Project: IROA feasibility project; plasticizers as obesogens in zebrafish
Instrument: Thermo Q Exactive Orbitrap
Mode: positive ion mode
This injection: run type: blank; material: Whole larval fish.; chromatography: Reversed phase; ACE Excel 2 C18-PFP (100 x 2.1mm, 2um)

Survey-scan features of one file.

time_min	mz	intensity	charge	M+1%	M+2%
9.20	337.161	4.1e4	-	-	-
9.20	177.127	1.8e5	1	15	-
9.20	265.082	6.2e4	1	10	-
9.21	227.128	6.9e4	1	19	-
9.21	385.183	3.9e4	-	-	-
9.21	177.148	7.3e4	-	-	-
9.21	249.109	5.3e4	-	-	-
9.22	199.130	9.1e4	-	-	-
9.22	82.019	4.8e4	-	-	-
9.22	267.157	3.6e4	-	-	-
9.22	91.505	3.6e4	-	-	-
9.22	279.156	4.3e4	-	-	-
9.22	70.514	3.9e4	-	-	-
9.23	139.111	4.4e4	-	-	-
9.23	143.106	9.6e4	-	-	-
9.23	153.091	7.3e4	-	-	-
9.23	134.546	6.7e4	-	-	-
9.23	219.137	6.4e4	1	15	-
9.23	277.141	5.0e4	-	-	-
9.23	209.116	4.4e4	-	-	-
9.23	175.573	4.2e4	-	-	-
9.23	157.122	3.8e4	-	-	-
9.24	143.551	2.7e5	-	-	-
9.24	125.096	2.7e5	1	9	-
9.24	268.085	7.1e4	-	-	-
9.24	211.094	6.9e4	-	-	-
9.24	268.212	3.6e4	-	-	-
9.24	83.517	6.8e4	-	-	-
9.24	251.185	5.1e4	-	-	-
9.24	293.076	4.9e4	-	-	-
9.24	97.101	4.0e4	-	-	-
9.26	83.037	5.6e4	-	-	-
9.26	307.091	4.0e4	-	-	-
9.26	293.135	3.6e4	-	-	-
9.26	339.140	5.2e4	-	-	-
9.26	195.993	4.7e4	-	-	-
9.27	77.999	4.0e4	-	-	-
9.27	89.507	2.0e5	-	-	-
9.27	90.504	8.7e4	-	-	-
9.27	90.550	8.3e4	-	-	-
9.28	102.062	8.7e4	-	-	-
9.28	265.104	3.6e4	-	-	-
9.30	127.112	1.1e5	1	10	-
9.30	173.117	7.5e4	-	-	-
9.30	295.095	5.2e4	1	18	-
9.30	343.172	4.3e4	-	-	-
9.30	109.101	1.7e5	1	8	-
9.30	155.107	1.4e5	-	-	-
9.30	195.099	1.2e5	1	11	-
9.30	102.061	9.3e4	-	-	-
9.30	83.517	8.5e4	-	-	-
9.30	147.062	6.6e4	-	-	-
9.30	257.137	6.2e4	-	-	-
9.31	279.121	2.4e5	1	19	-
9.31	93.024	4.4e4	-	-	-
9.31	274.165	1.3e5	1	16	-
9.31	90.521	7.4e4	-	-	-
9.32	130.522	6.0e4	-	-	-
9.32	267.120	1.0e5	-	-	-
9.33	90.507	5.9e4	-	-	-
9.33	89.507	2.0e5	-	-	-
9.33	327.141	5.2e4	-	-	-
9.34	239.125	7.3e4	1	16	-
9.35	205.059	8.4e4	-	-	-
9.35	155.047	3.9e4	-	-	-
9.36	139.075	9.6e4	-	-	-
9.36	83.037	6.7e4	-	-	-
9.36	221.078	4.1e4	-	-	-
9.37	135.554	6.7e4	-	-	-
9.37	159.065	5.5e4	-	-	-
9.37	236.185	2.7e5	1	14	-
9.37	73.065	2.3e5	-	-	-
9.37	222.170	9.3e4	-	-	-
9.37	241.068	5.3e4	-	-	-
9.37	70.514	4.7e4	-	-	-
9.37	244.154	4.1e4	-	-	-
9.38	156.067	1.2e5	2	13	-
9.38	144.559	1.2e5	-	-	-
9.38	99.014	8.3e4	-	-	-
9.38	249.109	5.1e4	-	-	-
9.38	255.943	4.9e4	-	-	-
9.38	229.084	3.7e4	-	-	-
9.38	112.018	3.1e5	-	-	-
9.38	201.112	8.4e4	-	-	-
9.38	309.130	4.2e4	-	-	-
9.39	256.169	4.4e4	1	27	-
9.40	185.023	1.7e5	-	-	-
9.40	90.505	8.9e4	-	-	-
9.41	251.124	2.0e5	1	15	-
9.41	111.522	7.4e4	-	-	-
9.41	246.169	6.1e4	-	-	-
9.41	211.133	3.6e4	-	-	-
9.41	229.143	6.9e4	-	-	-
9.41	265.104	3.7e4	-	-	-
9.42	251.162	1.7e5	1	13	-
9.42	211.169	6.6e4	1	20	-
9.44	217.107	3.7e4	-	-	-
9.44	83.517	9.1e4	-	-	-
9.44	195.137	4.6e4	-	-	-
9.45	309.167	4.2e4	-	-	-
9.45	293.135	4.0e4	-	-	-
9.45	89.507	2.2e5	-	-	-
9.45	283.094	5.3e4	-	-	-
9.46	262.165	8.4e4	1	7	-
9.46	127.075	7.6e4	-	-	-
9.46	267.120	2.6e5	1	14	-
9.46	186.019	6.9e4	-	-	-
9.46	183.102	6.7e4	-	-	-
9.46	290.195	3.8e4	-	-	-
9.47	249.109	6.1e4	1	17	-
9.47	244.154	5.9e4	-	-	-
9.48	216.159	1.3e5	1	14	-
9.48	384.295	9.0e4	1	19	-
9.48	198.149	1.1e5	1	10	-
9.48	345.227	9.0e4	1	21	-
9.48	367.269	6.2e4	1	23	-
9.48	389.251	5.9e4	1	29	-
9.48	238.141	3.9e4	-	-	-
9.49	73.532	7.3e4	-	-	-
9.49	77.999	5.1e4	-	-	-
9.49	212.604	3.6e4	-	-	-
9.49	99.080	5.9e4	-	-	-
9.50	239.125	3.2e5	1	14	-
9.50	98.014	9.5e4	-	-	-
9.50	90.506	6.0e4	-	-	-
9.50	82.022	2.2e5	-	-	-
9.51	90.549	9.3e4	-	-	-
9.51	184.115	9.2e4	-	-	-
9.51	82.019	4.3e4	-	-	-
9.52	141.091	1.2e5	-	-	-
9.52	276.144	4.7e4	-	-	-
9.52	327.216	5.7e4	1	19	-
9.53	90.503	9.2e4	-	-	-
9.53	241.142	4.0e4	-	-	-
9.55	90.521	7.5e4	-	-	-
9.55	214.122	4.7e4	-	-	-
9.56	90.550	7.9e4	-	-	-
9.56	157.122	3.8e4	-	-	-
9.56	102.006	9.6e4	-	-	-
9.56	83.517	8.6e4	-	-	-
9.57	90.507	7.0e4	-	-	-
9.57	102.063	7.1e4	-	-	-
9.58	297.167	4.3e4	-	-	-
9.58	92.024	3.6e4	-	-	-
9.58	83.517	8.2e4	-	-	-
9.58	73.532	6.6e4	-	-	-
9.59	130.159	5.3e4	-	-	-
9.59	97.534	5.0e4	-	-	-
9.60	227.128	6.9e4	-	-	-
9.60	243.122	4.3e4	-	-	-
9.60	73.532	7.1e4	-	-	-
9.61	240.193	6.4e4	1	8	-
9.61	174.185	1.3e5	1	13	-
9.61	91.524	1.2e5	-	-	-
9.61	102.008	7.7e4	-	-	-
9.63	82.022	2.1e5	-	-	-
9.63	349.114	6.3e4	1	17	-
9.63	305.123	2.1e5	1	16	-
9.63	179.106	5.5e4	-	-	-
9.63	169.086	1.5e5	1	11	-
9.63	295.151	1.4e5	1	15	-
9.64	83.037	5.5e4	-	-	-
9.64	281.135	5.4e4	-	-	-
9.66	102.061	1.0e5	-	-	-
9.66	184.123	5.4e4	2	29	-
9.66	345.227	4.6e4	-	-	-
9.66	103.031	1.2e5	-	-	-
9.66	102.008	1.0e5	-	-	-
9.66	83.517	7.4e4	-	-	-
9.67	161.096	1.3e5	1	15	-
9.67	106.029	5.5e4	-	-	-
9.69	246.132	1.3e5	1	14	-
9.69	251.088	1.3e5	1	22	-
9.69	229.107	1.1e5	1	13	-
9.69	274.164	5.1e4	-	-	-
9.69	89.507	2.0e5	-	-	-
9.69	147.062	1.3e5	-	-	-
9.69	293.135	3.6e4	-	-	-
9.70	155.106	1.4e5	-	-	-
9.70	90.549	9.1e4	-	-	-
9.70	143.106	7.5e4	-	-	-
9.70	281.100	5.4e4	-	-	-
9.71	137.096	4.4e4	-	-	-
9.71	325.124	4.1e4	-	-	-
9.71	83.536	7.4e4	-	-	-
9.71	73.532	7.1e4	-	-	-
9.71	99.014	6.3e4	-	-	-
9.72	82.022	2.3e5	-	-	-
9.72	125.096	7.1e4	-	-	-
9.72	297.166	6.6e4	-	-	-
9.72	214.122	6.2e4	-	-	-
9.72	246.169	4.5e4	-	-	-
9.72	250.200	3.6e4	-	-	-
9.72	233.174	1.8e5	1	13	-
9.72	255.156	1.6e5	1	15	-
9.72	134.044	6.6e4	-	-	-
9.72	83.037	5.9e4	-	-	-
9.73	176.107	6.6e4	-	-	-
9.73	135.554	4.8e4	-	-	-
9.73	73.532	7.9e4	-	-	-
